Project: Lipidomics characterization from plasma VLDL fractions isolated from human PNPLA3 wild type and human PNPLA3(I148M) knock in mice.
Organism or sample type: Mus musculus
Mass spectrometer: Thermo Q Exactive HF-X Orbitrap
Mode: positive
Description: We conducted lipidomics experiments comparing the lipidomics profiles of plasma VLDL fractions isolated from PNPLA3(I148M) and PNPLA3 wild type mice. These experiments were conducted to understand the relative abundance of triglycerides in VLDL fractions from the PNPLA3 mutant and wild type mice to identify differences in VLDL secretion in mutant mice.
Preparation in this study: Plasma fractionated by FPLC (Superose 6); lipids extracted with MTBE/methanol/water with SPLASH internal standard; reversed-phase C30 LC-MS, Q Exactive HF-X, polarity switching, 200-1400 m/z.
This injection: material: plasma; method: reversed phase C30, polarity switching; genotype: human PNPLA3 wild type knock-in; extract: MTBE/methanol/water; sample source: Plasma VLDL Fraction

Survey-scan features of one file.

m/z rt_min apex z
224.789 12.93 1.2e5 -
722.501 12.93 1.1e5 -
240.171 12.93 1.1e5 -
802.498 12.95 2.7e5 -
563.534 12.95 1.1e5 -
837.591 12.96 4.5e5 1
792.543 12.96 2.3e5 1
819.554 12.96 2.2e5 1
699.640 12.96 1.7e5 -
335.255 12.96 1.2e5 -
702.413 12.96 1.2e5 -
301.162 12.96 1.2e5 -
256.087 12.96 1.0e5 -
722.528 12.98 2.5e5 -
709.516 12.98 1.7e5 -
673.530 12.98 1.3e5 -
287.183 12.98 9.7e4 -
457.277 12.99 1.5e5 -
364.305 12.99 1.4e5 -
765.539 12.99 1.3e5 1
294.939 12.99 1.3e5 -
725.520 13.00 2.0e5 -
721.621 13.00 1.2e5 -
295.249 13.00 1.2e5 -
550.539 13.00 1.1e5 -
754.527 13.00 9.9e4 -
750.524 13.02 1.2e5 -
330.031 13.02 1.1e5 -
833.571 13.03 2.9e5 -
258.156 13.03 1.4e5 -
585.477 13.03 1.2e5 -
277.202 13.03 1.1e5 -
204.124 13.03 9.8e4 -
687.443 13.05 3.1e5 -
254.161 13.05 1.8e5 -
708.512 13.06 2.7e5 -
734.511 13.06 1.1e5 -
321.240 13.06 1.0e5 -
207.085 13.08 1.6e5 -
392.288 13.08 1.1e5 -
231.135 13.09 1.2e5 -
235.192 13.09 9.9e4 -
337.234 13.11 1.4e5 -
577.567 13.11 1.4e5 -
215.175 13.11 1.3e5 -
629.503 13.11 1.0e5 -
267.181 13.12 3.0e5 -
220.935 13.12 1.5e5 -
425.287 13.12 1.4e5 -
315.122 13.12 1.4e5 -
233.154 13.12 1.3e5 -
333.240 13.12 1.3e5 -
256.087 13.12 1.3e5 -
429.319 13.12 1.1e5 -
254.169 13.12 9.7e4 -
231.094 13.14 2.2e5 -
301.162 13.14 1.5e5 -
216.146 13.14 1.1e5 -
535.502 13.14 1.1e5 -
209.165 13.15 1.6e5 -
279.181 13.15 1.5e5 -
266.197 13.15 1.1e5 -
249.146 13.15 1.1e5 -
255.218 13.17 1.9e5 -
295.224 13.17 1.4e5 -
349.235 13.17 1.2e5 -
205.075 13.17 1.0e5 -
323.182 13.18 1.8e5 -
506.513 13.18 1.2e5 -
328.254 13.20 3.2e5 -
786.684 13.20 2.8e5 -
733.507 13.20 2.5e5 -
266.223 13.20 1.5e5 -
295.213 13.20 1.5e5 -
739.574 13.21 4.0e5 -
223.070 13.21 2.2e5 -
791.568 13.22 3.9e5 -
224.786 13.22 3.5e5 -
721.508 13.22 3.1e5 -
911.572 13.22 3.1e5 -
224.791 13.22 2.5e5 -
211.093 13.22 2.2e5 -
202.144 13.22 2.0e5 -
244.140 13.22 2.0e5 -
297.167 13.22 1.7e5 -
214.050 13.22 1.5e5 -
279.157 13.22 1.4e5 -
268.102 13.22 1.1e5 -
772.586 13.24 4.5e5 2
891.654 13.24 2.4e5 -
745.693 13.24 2.2e5 -
753.250 13.24 2.2e5 -
381.150 13.24 1.6e5 -
601.472 13.24 1.4e5 -
753.995 13.25 3.6e5 1
730.665 13.25 2.9e5 -
770.691 13.25 2.4e5 -
754.373 13.25 1.5e5 -
797.650 13.27 3.7e5 -
717.614 13.27 2.5e5 -
912.578 13.27 2.2e5 -
240.171 13.27 1.9e5 -
306.031 13.27 1.6e5 -
243.020 13.27 1.2e5 -
725.688 13.28 3.3e5 1
396.283 13.28 2.4e5 -
761.683 13.28 2.3e5 -
785.687 13.28 2.0e5 -
875.757 13.28 1.9e5 -
210.160 13.28 1.3e5 -
859.761 13.30 2.1e5 -
293.172 13.30 1.5e5 -
759.672 13.31 4.6e5 -
680.577 13.31 3.5e5 -
466.405 13.31 2.2e5 -
814.716 13.31 2.1e5 -
1021.852 13.31 2.1e5 -
679.636 13.31 1.7e5 -
452.358 13.31 1.6e5 -
309.131 13.31 1.5e5 -
266.173 13.31 1.4e5 -
353.229 13.31 1.3e5 -
275.277 13.31 1.2e5 -
722.590 13.33 3.4e5 -
743.677 13.33 3.2e5 -
740.578 13.33 2.0e5 -
808.586 13.33 2.0e5 -
766.716 13.33 1.7e5 -
585.477 13.33 1.6e5 -
689.643 13.33 1.5e5 -
209.165 13.33 1.1e5 -
735.638 13.34 2.4e5 -
224.150 13.34 1.5e5 -
295.151 13.34 1.1e5 -
208.145 13.34 1.1e5 -
248.187 13.34 9.8e4 -
713.656 13.36 2.9e5 -
760.669 13.36 2.7e5 -
726.612 13.36 2.1e5 -
268.102 13.36 1.6e5 -
786.595 13.36 1.3e5 -
321.203 13.36 1.1e5 -
338.108 13.37 1.7e5 -
271.176 13.37 1.2e5 -
323.219 13.39 1.4e5 -
307.188 13.39 1.1e5 -
244.140 13.40 1.8e5 -
266.197 13.40 1.5e5 -
323.183 13.40 1.4e5 -
207.149 13.40 1.3e5 -
274.201 13.42 1.5e5 -
203.150 13.42 1.3e5 -
536.613 13.42 1.3e5 -
229.105 13.42 1.3e5 -
277.202 13.42 1.2e5 -
372.280 13.42 9.8e4 -
340.332 13.43 1.2e5 -
682.541 13.45 2.7e5 -
327.202 13.45 1.0e5 -
381.341 13.45 9.7e4 -
665.599 13.46 1.4e5 -
283.213 13.46 1.4e5 -
341.157 13.46 9.5e4 -
215.175 13.48 1.3e5 -
263.187 13.48 1.0e5 -
286.237 13.48 1.0e5 -
344.047 13.48 1.0e5 -
262.113 13.49 2.0e5 -
637.625 13.49 1.3e5 -
295.213 13.49 1.2e5 -
219.086 13.49 1.0e5 -
535.502 13.51 1.4e5 -
414.270 13.51 1.0e5 -
254.169 13.52 1.1e5 -
249.146 13.52 1.0e5 -
256.087 13.54 1.0e5 -
668.619 13.55 3.3e5 1
267.193 13.55 1.3e5 -
309.167 13.55 1.3e5 -
333.240 13.55 1.1e5 -
796.585 13.55 1.1e5 -
235.192 13.55 1.1e5 -
421.352 13.55 1.1e5 -
330.031 13.55 9.8e4 -
733.548 13.56 2.2e5 -
710.561 13.56 2.1e5 -
241.070 13.56 1.3e5 -
392.288 13.56 9.5e4 -
405.126 13.58 1.1e5 -
568.567 13.58 1.1e5 -
430.364 13.59 1.2e5 -
432.238 13.59 1.1e5 -
546.285 13.59 9.9e4 -
294.228 13.61 1.3e5 -
629.503 13.61 1.2e5 -
229.191 13.61 9.6e4 -
228.146 13.65 1.3e5 -
271.188 13.65 1.1e5 -
321.167 13.65 9.9e4 -
339.051 13.65 9.7e4 -
